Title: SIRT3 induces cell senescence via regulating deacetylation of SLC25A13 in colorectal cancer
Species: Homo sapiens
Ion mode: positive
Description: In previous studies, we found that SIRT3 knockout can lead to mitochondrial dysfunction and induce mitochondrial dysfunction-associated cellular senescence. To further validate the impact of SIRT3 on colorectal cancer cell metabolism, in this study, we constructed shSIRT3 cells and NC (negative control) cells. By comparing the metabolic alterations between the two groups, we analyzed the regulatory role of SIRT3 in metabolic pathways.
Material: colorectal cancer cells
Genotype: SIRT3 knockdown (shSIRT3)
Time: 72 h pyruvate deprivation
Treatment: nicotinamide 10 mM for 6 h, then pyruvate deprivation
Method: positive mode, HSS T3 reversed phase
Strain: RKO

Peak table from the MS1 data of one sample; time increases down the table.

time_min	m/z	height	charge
3.38	123.044	2.4e6	-
3.38	366.095	2.1e6	1
3.38	121.064	1.4e6	-
3.38	405.007	1.2e6	-
3.38	552.157	5.4e5	-
3.38	230.065	5.0e5	-
3.38	325.041	3.1e5	-
3.40	349.052	5.2e6	-
3.40	165.054	4.2e6	-
3.41	87.100	4.2e6	-
3.41	660.996	1.3e6	-
3.42	86.094	5.5e5	-
3.42	141.015	3.4e5	-
3.42	262.127	3.1e5	-
3.44	350.056	6.2e5	-
3.44	625.112	5.3e5	-
3.44	610.620	4.2e5	-
3.45	139.075	3.7e5	-
3.47	115.075	7.2e5	-
3.49	87.100	5.1e6	-
3.49	127.075	4.0e5	-
3.50	307.583	4.5e6	-
3.50	202.179	2.7e6	1
3.50	85.084	1.8e6	-
3.50	163.059	4.8e5	-
3.50	102.099	4.0e5	-
3.51	147.043	2.1e6	-
3.51	572.064	3.6e5	-
3.53	186.075	3.5e6	-
3.53	138.054	3.4e6	1
3.53	137.051	5.4e5	-
3.53	235.960	4.7e5	-
3.54	609.089	4.2e6	1
3.54	90.055	2.6e6	-
3.54	416.013	3.5e5	-
3.56	102.055	3.3e6	-
3.56	144.065	2.8e6	-
3.56	132.065	2.2e6	-
3.56	129.091	3.7e5	-
3.56	610.620	3.7e5	-
3.56	189.111	3.2e5	-
3.57	123.044	5.0e6	-
3.57	85.029	3.2e6	-
3.57	103.039	2.9e6	-
3.57	97.028	1.7e6	-
3.59	630.067	3.5e6	1
3.59	470.141	1.7e6	1
3.59	190.070	7.4e5	-
3.59	299.257	4.2e5	-
3.59	271.225	4.1e5	-
3.59	147.065	3.6e5	-
3.60	102.091	3.6e6	-
3.60	646.037	3.6e5	-
3.62	182.077	6.8e5	-
3.62	321.164	5.5e5	-
3.62	250.037	4.7e5	-
3.62	239.148	4.2e5	-
3.62	96.841	4.1e5	-
3.62	308.581	4.1e5	-
3.63	440.131	5.1e6	-
3.63	233.112	1.8e6	1
3.63	164.033	4.0e5	-
3.63	372.099	3.2e5	-
3.64	109.076	3.4e5	-
3.66	394.145	6.4e5	-
3.66	90.526	3.9e5	-
3.67	86.099	1.2e6	-
3.67	132.150	9.9e5	-
3.67	205.089	7.5e5	-
3.67	259.111	5.3e5	-
3.67	153.090	3.4e5	-
3.69	126.066	3.1e6	1
3.69	423.171	1.1e6	-
3.69	297.165	1.1e6	-
3.69	441.134	8.2e5	-
3.69	331.136	7.9e5	-
3.69	167.069	7.7e5	-
3.69	347.144	5.0e5	-
3.69	182.072	4.5e5	-
3.70	103.039	2.9e6	1
3.70	87.081	2.6e6	-
3.70	99.044	2.3e6	-
3.70	133.098	1.9e6	-
3.70	121.064	1.7e6	-
3.70	188.053	6.2e5	-
3.70	86.094	5.6e5	-
3.70	331.282	4.4e5	-
3.72	258.107	5.0e6	-
3.72	87.100	5.0e6	-
3.72	132.097	3.3e6	-
3.72	740.182	1.4e6	-
3.72	132.053	1.1e6	-
3.72	132.090	4.3e5	-
3.72	378.079	3.7e5	-
3.72	187.079	3.3e5	-
3.73	132.052	1.3e6	-
3.75	150.077	9.2e5	-
3.76	739.179	4.5e6	-
3.76	263.159	1.1e6	-
3.76	154.083	7.1e5	-
3.76	182.071	4.8e5	-
3.76	206.047	4.5e5	-
3.76	741.184	4.3e5	-
3.76	168.076	3.7e5	-
3.76	75.032	3.2e5	-
3.78	376.169	1.8e6	1
3.78	263.195	1.1e6	-
3.78	140.070	7.1e5	-
3.78	346.123	3.4e5	-
3.79	155.070	3.7e5	-
3.79	424.136	3.5e5	-
3.81	394.088	4.5e5	-
3.81	166.085	4.2e5	-
3.82	153.040	8.3e5	-
3.82	155.081	4.2e5	-
3.82	222.078	3.6e5	-
3.84	344.109	2.1e6	-
3.84	105.070	5.5e5	-
3.85	308.080	1.6e6	-
3.85	249.053	4.8e5	-
3.86	325.041	5.2e5	-
3.86	156.101	3.5e5	-
3.88	182.073	1.1e6	-
3.89	90.055	3.0e6	-
3.89	99.044	2.2e6	-
3.89	121.064	2.2e6	1
3.89	110.060	2.0e6	-
3.89	319.122	6.5e5	-
3.89	183.077	5.6e5	-
3.89	208.063	5.3e5	-
3.89	109.065	4.3e5	-
3.91	95.049	4.4e6	1
3.91	132.065	4.1e6	-
3.91	789.158	3.2e6	1
3.91	363.153	1.0e6	1
3.91	137.059	9.8e5	-
3.91	204.062	8.3e5	-
3.91	141.054	4.2e5	-
3.91	113.030	3.8e5	-
3.92	103.054	5.1e5	-
3.94	118.086	3.6e6	-
3.94	426.148	1.6e6	1
3.94	157.122	3.8e5	-
3.94	313.138	3.4e5	-
3.95	132.065	4.9e6	1
3.95	154.047	7.8e5	-
3.95	77.039	4.5e5	-
3.97	90.055	4.1e6	-
3.97	287.220	3.4e5	-
3.98	102.055	4.2e6	-
3.98	116.070	3.4e6	-
3.98	143.033	2.7e6	-
3.98	120.980	4.8e5	-
3.98	159.064	3.5e5	-
4.01	90.055	3.6e6	-
4.01	102.970	8.7e5	-
4.01	255.080	6.1e5	-
4.03	259.102	1.7e6	1
4.03	176.091	5.8e5	-
4.03	97.008	3.6e5	-
4.04	132.076	6.3e5	-
4.04	248.148	4.8e5	-
4.04	345.112	3.2e5	-
4.06	113.030	5.2e5	-
4.06	397.082	4.3e5	-
4.07	118.050	7.6e5	-
4.09	136.061	2.0e6	-
4.09	140.070	7.6e5	-
4.12	260.159	4.8e5	-
4.13	424.100	3.4e6	1
4.13	139.038	6.3e5	-
4.13	204.122	3.9e5	-
4.15	221.058	1.5e6	-
4.15	365.047	1.3e6	1
4.16	205.063	4.0e6	-
4.16	213.122	7.1e5	-
4.16	140.070	7.0e5	-
4.18	118.086	3.9e6	-
4.18	126.055	2.4e6	-
4.18	124.039	1.9e6	-
4.18	108.044	1.4e6	-
4.18	113.059	9.2e5	-
4.18	243.040	4.4e5	-
4.18	158.117	3.2e5	-
4.19	85.029	3.1e6	-
4.19	150.058	3.6e5	-
4.21	264.143	1.2e6	-
4.22	86.060	5.4e6	1
4.24	99.044	2.4e6	-
4.25	140.070	6.4e5	-
4.26	85.065	1.5e6	-
4.26	159.027	6.8e5	-
4.28	114.038	5.1e6	-
4.28	332.074	1.2e6	-
4.28	99.531	5.3e5	-
4.30	118.086	3.7e6	-
4.30	113.030	8.0e5	-
4.31	114.031	9.7e5	-
4.31	169.096	6.2e5	-
4.32	96.008	2.2e6	-
